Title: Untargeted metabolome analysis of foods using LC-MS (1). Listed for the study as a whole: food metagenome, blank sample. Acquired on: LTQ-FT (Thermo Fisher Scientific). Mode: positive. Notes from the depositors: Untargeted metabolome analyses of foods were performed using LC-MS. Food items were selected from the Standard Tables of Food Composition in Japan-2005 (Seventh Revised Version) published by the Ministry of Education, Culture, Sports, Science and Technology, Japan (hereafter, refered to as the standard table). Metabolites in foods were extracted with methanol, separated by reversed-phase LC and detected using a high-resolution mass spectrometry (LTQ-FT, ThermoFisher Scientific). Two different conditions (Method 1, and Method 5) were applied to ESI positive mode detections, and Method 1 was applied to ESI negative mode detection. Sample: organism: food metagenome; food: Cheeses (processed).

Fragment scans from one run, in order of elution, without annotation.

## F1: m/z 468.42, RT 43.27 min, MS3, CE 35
peak_list = {410.130: 13, 411.226: 17, 419.144: 15, 445.771: 31, 446.658: 15, 454.330: 82, 454.998: 20, 459.176: 22, 459.817: 100, 460.445: 30}

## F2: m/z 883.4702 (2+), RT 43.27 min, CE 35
peak_list = {652.468: 18, 707.464: 7, 733.986: 27, 810.420: 5, 1059.640: 23, 1060.669: 6, 1223.691: 4, 1303.676: 37, 1522.774: 100, 1523.910: 9}

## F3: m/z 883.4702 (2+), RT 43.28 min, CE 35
peak_list = {652.584: 30, 707.436: 14, 734.148: 46, 783.579: 12, 1059.578: 38, 1060.586: 15, 1303.681: 46, 1304.655: 21, 1522.814: 100, 1523.818: 67}

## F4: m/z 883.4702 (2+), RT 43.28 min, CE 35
peak_list = {652.701: 28, 707.306: 10, 734.227: 47, 1059.638: 30, 1060.611: 21, 1303.624: 39, 1304.762: 32, 1522.821: 100, 1523.789: 80, 1524.828: 33}

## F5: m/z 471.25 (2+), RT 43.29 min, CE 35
peak_list = {231.152: 18, 312.147: 20, 340.068: 100, 424.443: 2, 425.157: 10, 453.168: 53}

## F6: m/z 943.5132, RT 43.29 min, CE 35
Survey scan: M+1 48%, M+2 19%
peak_list = {682.345: 15, 715.376: 14, 778.391: 24, 794.498: 58, 795.437: 100, 796.401: 30, 812.421: 75, 813.441: 30, 925.462: 12, 926.439: 19}

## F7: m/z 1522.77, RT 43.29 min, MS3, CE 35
peak_list = {616.526: 12, 1115.768: 24, 1278.778: 19, 1359.783: 12, 1423.920: 12, 1476.828: 16, 1487.723: 13, 1494.865: 70, 1504.907: 100, 1505.883: 51}

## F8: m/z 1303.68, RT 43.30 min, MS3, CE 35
peak_list = {695.308: 5, 746.363: 12, 798.510: 6, 816.295: 9, 1042.373: 13, 1043.881: 9, 1059.577: 57, 1060.670: 100, 1286.028: 7, 1286.704: 26}

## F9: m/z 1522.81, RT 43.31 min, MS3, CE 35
peak_list = {1016.593: 17, 1115.689: 32, 1260.680: 20, 1278.680: 22, 1359.854: 21, 1476.954: 11, 1494.757: 96, 1504.807: 100, 1505.857: 48, 1516.311: 11}

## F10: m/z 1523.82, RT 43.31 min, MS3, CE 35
peak_list = {1016.576: 15, 1115.645: 25, 1278.851: 26, 1279.931: 20, 1487.471: 16, 1494.795: 48, 1495.711: 54, 1504.774: 44, 1505.792: 100, 1506.877: 27}

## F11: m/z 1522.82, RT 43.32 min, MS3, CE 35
peak_list = {1060.524: 14, 1115.653: 37, 1278.686: 25, 1359.838: 35, 1409.698: 15, 1423.549: 23, 1476.830: 15, 1494.707: 56, 1504.792: 100, 1505.903: 48}

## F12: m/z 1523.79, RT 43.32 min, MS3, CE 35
peak_list = {1261.786: 21, 1278.689: 57, 1423.762: 25, 1478.428: 23, 1494.129: 24, 1494.882: 48, 1495.851: 75, 1504.849: 89, 1505.778: 100, 1506.761: 38}

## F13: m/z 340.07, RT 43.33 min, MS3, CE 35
peak_list = {229.127: 12, 294.155: 39, 312.107: 100, 322.133: 34}

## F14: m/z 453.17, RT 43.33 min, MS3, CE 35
peak_list = {312.152: 8, 322.154: 5, 340.063: 87, 407.996: 11, 424.392: 24, 425.098: 100, 435.471: 3}

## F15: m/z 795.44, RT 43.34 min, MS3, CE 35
peak_list = {471.691: 31, 550.298: 30, 568.383: 55, 585.595: 27, 654.376: 24, 665.260: 42, 682.519: 27, 760.029: 42, 777.425: 52, 778.384: 100}

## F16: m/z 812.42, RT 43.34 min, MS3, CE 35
peak_list = {232.556: 21, 371.324: 10, 456.545: 9, 567.042: 10, 681.348: 23, 698.834: 16, 753.618: 6, 778.505: 22, 794.428: 100, 795.549: 10}

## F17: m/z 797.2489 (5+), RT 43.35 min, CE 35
peak_list = {717.129: 18, 724.192: 22, 748.898: 95, 766.689: 100, 916.172: 25, 920.491: 45, 965.261: 57, 998.260: 47, 1021.902: 74, 1961.526: 20}

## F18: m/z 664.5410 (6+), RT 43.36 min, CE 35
peak_list = {460.964: 20, 599.346: 41, 613.600: 100, 687.489: 20, 724.236: 34, 748.943: 65, 766.726: 63, 916.420: 37, 920.556: 33, 965.291: 47}

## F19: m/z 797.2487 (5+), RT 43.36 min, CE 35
peak_list = {748.751: 55, 766.551: 75, 1021.858: 39, 1952.206: 56, 1964.583: 100, 1969.504: 37, 1974.876: 94, 1989.127: 81, 1996.986: 59, 1998.922: 58}

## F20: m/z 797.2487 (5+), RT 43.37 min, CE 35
peak_list = {717.131: 20, 724.215: 36, 748.970: 95, 766.795: 100, 916.228: 39, 920.527: 46, 921.546: 20, 965.481: 48, 998.214: 35, 1022.113: 83}

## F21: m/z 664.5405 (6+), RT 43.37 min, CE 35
peak_list = {460.975: 35, 599.290: 43, 613.578: 100, 724.069: 42, 748.914: 81, 766.728: 58, 916.338: 43, 920.527: 46, 965.245: 49, 1975.846: 38}

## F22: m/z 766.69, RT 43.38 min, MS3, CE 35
peak_list = {620.726: 15, 687.444: 17, 717.156: 19, 724.061: 59, 725.130: 16, 748.924: 100, 749.843: 10, 750.537: 23, 752.078: 15, 757.880: 14}

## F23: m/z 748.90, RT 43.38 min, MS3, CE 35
peak_list = {650.512: 100, 680.629: 12, 687.333: 77, 701.597: 15, 702.376: 16, 713.083: 32, 716.885: 93, 720.398: 45, 723.994: 96, 740.089: 22}

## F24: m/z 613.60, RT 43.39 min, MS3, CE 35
peak_list = {394.237: 5, 520.684: 3, 549.951: 23, 573.622: 3, 576.556: 3, 579.698: 34, 583.118: 11, 593.791: 5, 599.290: 100, 601.095: 4}

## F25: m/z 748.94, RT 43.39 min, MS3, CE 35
peak_list = {330.227: 8, 620.648: 8, 623.701: 9, 650.652: 16, 687.244: 66, 717.252: 59, 720.392: 34, 724.200: 100, 740.375: 20, 741.231: 9}

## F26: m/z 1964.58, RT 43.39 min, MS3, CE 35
peak_list = {1808.331: 99, 1866.410: 55, 1898.627: 51, 1908.385: 23, 1929.750: 29, 1935.612: 20, 1937.371: 83, 1942.009: 47, 1948.575: 100, 1957.183: 20}

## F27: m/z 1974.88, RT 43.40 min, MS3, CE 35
peak_list = {1816.178: 6, 1824.164: 6, 1873.775: 5, 1926.650: 6, 1944.317: 11, 1946.535: 100, 1949.348: 5, 1954.195: 13, 1956.623: 10, 1966.183: 44}

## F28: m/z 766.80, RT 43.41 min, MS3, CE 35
peak_list = {650.621: 8, 687.798: 5, 705.136: 8, 717.138: 28, 724.130: 41, 734.512: 9, 742.265: 7, 748.876: 100, 750.077: 5, 757.665: 8}

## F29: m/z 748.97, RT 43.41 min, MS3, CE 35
peak_list = {583.218: 13, 650.567: 94, 687.454: 100, 689.056: 16, 691.805: 13, 713.017: 14, 717.309: 55, 720.614: 16, 723.962: 38, 724.599: 36}

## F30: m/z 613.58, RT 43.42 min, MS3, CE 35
peak_list = {394.086: 3, 431.835: 5, 549.962: 13, 573.958: 25, 579.511: 45, 583.309: 16, 593.645: 9, 594.296: 8, 599.473: 100, 601.120: 6}
